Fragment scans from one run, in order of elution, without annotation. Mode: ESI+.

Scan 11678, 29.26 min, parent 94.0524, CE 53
| m/z | rel. int. |
|---|---|
| 54.034 | 999 |
| 57.075 | 666 |
| 81.474 | 774 |
| 91.440 | 819 |

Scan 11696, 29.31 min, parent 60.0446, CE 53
| m/z | rel. int. |
|---|---|
| 60.045 | 999 |
| 60.081 | 105 |

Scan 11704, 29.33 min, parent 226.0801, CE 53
| m/z | rel. int. |
|---|---|
| 51.479 | 242 |
| 60.801 | 297 |
| 69.612 | 310 |
| 78.488 | 268 |
| 91.393 | 332 |
| 106.913 | 325 |
| 111.784 | 287 |
| 123.430 | 305 |
| 127.013 | 999 |

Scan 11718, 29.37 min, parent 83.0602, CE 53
| m/z | rel. int. |
|---|---|
| 56.050 | 999 |

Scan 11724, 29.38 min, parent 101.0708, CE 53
| m/z | rel. int. |
|---|---|
| 58.029 | 68 |
| 59.033 | 65 |
| 60.045 | 999 |
| 61.040 | 64 |

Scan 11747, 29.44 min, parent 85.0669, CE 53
| m/z | rel. int. |
|---|---|
| 50.361 | 699 |
| 54.057 | 835 |
| 57.598 | 868 |
| 62.974 | 906 |
| 75.601 | 999 |

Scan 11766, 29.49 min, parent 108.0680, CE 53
| m/z | rel. int. |
|---|---|
| 59.292 | 788 |
| 59.488 | 747 |
| 104.902 | 999 |

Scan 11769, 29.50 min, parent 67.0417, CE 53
| m/z | rel. int. |
|---|---|
| 64.890 | 999 |

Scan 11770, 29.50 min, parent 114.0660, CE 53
| m/z | rel. int. |
|---|---|
| 57.922 | 261 |
| 82.911 | 338 |
| 114.067 | 999 |

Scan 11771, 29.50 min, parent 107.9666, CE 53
| m/z | rel. int. |
|---|---|
| 52.719 | 999 |
| 53.428 | 868 |
| 54.253 | 736 |
| 58.684 | 766 |
| 66.617 | 868 |
| 70.133 | 896 |

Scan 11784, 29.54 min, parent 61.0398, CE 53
| m/z | rel. int. |
|---|---|
| 61.040 | 999 |

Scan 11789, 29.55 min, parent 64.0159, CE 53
| m/z | rel. int. |
|---|---|
| 53.012 | 999 |

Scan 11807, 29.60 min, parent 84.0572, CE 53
| m/z | rel. int. |
|---|---|
| 56.002 | 433 |
| 56.050 | 999 |

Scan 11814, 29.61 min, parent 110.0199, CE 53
| m/z | rel. int. |
|---|---|
| 52.607 | 839 |
| 57.196 | 778 |
| 70.220 | 999 |
| 73.064 | 796 |
| 80.013 | 885 |
| 91.924 | 874 |
| 96.752 | 893 |

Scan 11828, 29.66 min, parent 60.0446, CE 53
| m/z | rel. int. |
|---|---|
| 60.045 | 999 |
| 60.081 | 164 |

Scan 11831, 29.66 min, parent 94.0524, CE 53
| m/z | rel. int. |
|---|---|
| 54.034 | 999 |
| 83.048 | 880 |
| 91.951 | 871 |

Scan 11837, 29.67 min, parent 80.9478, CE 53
| m/z | rel. int. |
|---|---|
| 53.512 | 31 |
| 53.998 | 196 |
| 54.034 | 999 |
| 57.675 | 38 |
| 58.349 | 33 |

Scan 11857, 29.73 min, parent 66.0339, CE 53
| m/z | rel. int. |
|---|---|
| 57.268 | 89 |
| 66.034 | 999 |

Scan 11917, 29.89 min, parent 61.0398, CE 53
| m/z | rel. int. |
|---|---|
| 52.321 | 14 |
| 56.259 | 15 |
| 61.040 | 999 |

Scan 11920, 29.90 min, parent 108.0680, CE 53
| m/z | rel. int. |
|---|---|
| 55.583 | 691 |
| 55.829 | 682 |
| 56.329 | 679 |
| 56.871 | 686 |
| 66.347 | 763 |
| 66.966 | 753 |
| 68.571 | 648 |
| 71.122 | 776 |
| 71.627 | 779 |
| 101.052 | 999 |
| 103.338 | 793 |
| 105.854 | 793 |

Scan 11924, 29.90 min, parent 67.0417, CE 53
| m/z | rel. int. |
|---|---|
| 59.137 | 990 |
| 61.826 | 999 |

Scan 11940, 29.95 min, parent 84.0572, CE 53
| m/z | rel. int. |
|---|---|
| 56.050 | 999 |

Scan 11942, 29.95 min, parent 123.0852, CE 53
| m/z | rel. int. |
|---|---|
| 79.054 | 56 |
| 80.050 | 163 |
| 95.068 | 112 |
| 96.045 | 111 |
| 96.075 | 111 |
| 106.101 | 59 |
| 123.086 | 999 |

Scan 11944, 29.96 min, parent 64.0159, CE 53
| m/z | rel. int. |
|---|---|
| 56.344 | 788 |
| 62.144 | 999 |

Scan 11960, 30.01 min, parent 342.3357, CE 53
| m/z | rel. int. |
|---|---|
| 51.036 | 416 |
| 57.070 | 672 |
| 72.095 | 415 |
| 102.990 | 498 |
| 156.830 | 454 |
| 214.859 | 469 |
| 283.265 | 999 |
| 342.335 | 574 |

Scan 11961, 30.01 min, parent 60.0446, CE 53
| m/z | rel. int. |
|---|---|
| 51.379 | 14 |
| 54.160 | 13 |
| 60.045 | 999 |

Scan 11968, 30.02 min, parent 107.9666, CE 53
| m/z | rel. int. |
|---|---|
| 56.301 | 711 |
| 59.782 | 730 |
| 63.791 | 811 |
| 70.515 | 727 |
| 73.630 | 743 |
| 75.380 | 780 |
| 76.257 | 750 |
| 85.070 | 817 |
| 104.738 | 999 |
| 105.858 | 835 |

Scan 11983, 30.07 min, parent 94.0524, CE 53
| m/z | rel. int. |
|---|---|
| 56.871 | 922 |
| 75.038 | 951 |
| 79.456 | 999 |

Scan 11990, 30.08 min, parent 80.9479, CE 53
| m/z | rel. int. |
|---|---|
| 53.998 | 148 |
| 54.034 | 999 |
| 78.947 | 42 |

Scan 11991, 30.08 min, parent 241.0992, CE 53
| m/z | rel. int. |
|---|---|
| 91.951 | 999 |
| 93.812 | 497 |
| 200.615 | 515 |
| 209.624 | 554 |

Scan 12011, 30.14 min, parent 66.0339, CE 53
| m/z | rel. int. |
|---|---|
| 52.371 | 105 |
| 66.034 | 999 |

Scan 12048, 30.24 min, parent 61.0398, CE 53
| m/z | rel. int. |
|---|---|
| 61.040 | 999 |

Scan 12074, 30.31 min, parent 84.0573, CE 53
| m/z | rel. int. |
|---|---|
| 56.050 | 999 |
| 63.041 | 644 |

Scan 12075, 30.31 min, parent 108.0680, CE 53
| m/z | rel. int. |
|---|---|
| 53.537 | 807 |
| 54.510 | 813 |
| 55.099 | 892 |
| 56.523 | 898 |
| 98.574 | 999 |

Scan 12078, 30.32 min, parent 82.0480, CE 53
| m/z | rel. int. |
|---|---|
| 67.607 | 999 |

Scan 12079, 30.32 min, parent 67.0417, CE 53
| m/z | rel. int. |
|---|---|
| 54.592 | 889 |
| 55.902 | 999 |
| 58.867 | 914 |
| 63.698 | 915 |

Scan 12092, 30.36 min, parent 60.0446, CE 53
| m/z | rel. int. |
|---|---|
| 60.045 | 999 |
| 60.056 | 143 |
| 60.081 | 299 |

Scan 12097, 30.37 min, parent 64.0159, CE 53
| m/z | rel. int. |
|---|---|
| 53.231 | 638 |
| 54.556 | 681 |
| 54.798 | 630 |
| 64.019 | 999 |

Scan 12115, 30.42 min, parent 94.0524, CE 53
| m/z | rel. int. |
|---|---|
| 50.981 | 850 |
| 51.257 | 862 |
| 52.323 | 999 |
| 54.261 | 745 |
| 60.770 | 961 |

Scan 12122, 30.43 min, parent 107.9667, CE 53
| m/z | rel. int. |
|---|---|
| 67.042 | 692 |
| 69.679 | 679 |
| 80.568 | 637 |
| 86.354 | 731 |
| 91.951 | 999 |

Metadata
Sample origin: Rattus norvegicus
Acquired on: Thermo Q Exactive Orbitrap
Time: 3 weeks treatment
Health: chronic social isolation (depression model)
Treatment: fluoxetine
Dose: 15 mg/kg/day
Material: serum
Run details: group: Chronic social isolation
Project: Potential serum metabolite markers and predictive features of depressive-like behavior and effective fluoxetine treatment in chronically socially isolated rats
